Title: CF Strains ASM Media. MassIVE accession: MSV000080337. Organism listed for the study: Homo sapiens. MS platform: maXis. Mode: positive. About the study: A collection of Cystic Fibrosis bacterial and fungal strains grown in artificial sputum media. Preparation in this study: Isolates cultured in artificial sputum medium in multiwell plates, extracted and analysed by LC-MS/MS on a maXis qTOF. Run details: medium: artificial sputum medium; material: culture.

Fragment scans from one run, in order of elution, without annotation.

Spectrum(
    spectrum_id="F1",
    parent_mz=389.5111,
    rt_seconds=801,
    peaks=[(109.0931, 11.4), (112.0508, 9.9), (120.0566, 10.4), (136.0724, 8.0), (149.0226, 100.0), (167.1123, 8.8), (215.9513, 8.8), (238.8949, 8.2), (253.0854, 9.7), (291.1697, 9.7), (294.8668, 8.3), (330.2764, 8.7), (371.2716, 8.0), (373.1854, 9.0)]
)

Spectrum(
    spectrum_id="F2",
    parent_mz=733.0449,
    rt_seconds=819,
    peaks=[(131.0050, 7.9), (148.0609, 8.3), (283.1425, 7.5), (397.0209, 10.6), (397.1794, 6.7), (428.0229, 7.2), (577.7023, 6.9), (615.1811, 7.7), (616.8141, 9.3), (622.0411, 8.4), (640.9957, 7.9), (644.0121, 100.0), (645.0137, 10.5), (664.2377, 8.9)]
)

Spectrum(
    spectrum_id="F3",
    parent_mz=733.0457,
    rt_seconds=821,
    peaks=[(149.9512, 6.9), (371.9074, 7.0), (377.0188, 8.6), (386.0236, 9.5), (397.0288, 8.8), (450.8776, 7.7), (474.1752, 6.7), (525.8032, 7.1), (541.3598, 7.7), (572.9153, 7.2), (622.0283, 8.0), (643.1616, 6.7), (644.0111, 100.0), (645.0167, 24.8)]
)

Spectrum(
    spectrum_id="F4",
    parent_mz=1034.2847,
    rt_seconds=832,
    peaks=[(413.2676, 100.0), (414.2711, 21.4), (415.2798, 12.2), (622.0300, 16.3), (623.0107, 12.2), (647.0140, 11.6), (669.3349, 16.7), (684.9147, 14.5), (693.8239, 12.2), (785.7144, 12.5), (802.9587, 11.8), (810.3151, 14.5), (943.9925, 33.6), (945.0092, 15.8)]
)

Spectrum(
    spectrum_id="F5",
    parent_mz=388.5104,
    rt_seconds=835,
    peaks=[(131.0051, 11.3), (133.1021, 9.7), (149.0229, 100.0), (150.0281, 12.0), (150.0901, 12.9), (167.0319, 11.1), (198.9564, 10.6), (229.0770, 9.4), (237.9649, 9.7), (243.0024, 10.1), (315.9487, 11.5), (326.8713, 9.5), (327.1517, 13.4), (331.2163, 9.4)]
)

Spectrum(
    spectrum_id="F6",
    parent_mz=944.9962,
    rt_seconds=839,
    peaks=[(291.3461, 50.4), (325.2309, 38.0), (464.4904, 44.9), (551.0278, 41.1), (575.3019, 42.6), (579.3761, 38.7), (608.9308, 41.9), (661.3875, 43.4), (671.2136, 44.2), (703.7188, 36.4), (717.6451, 36.4), (718.2897, 39.5), (800.4150, 35.7), (944.9899, 100.0)]
)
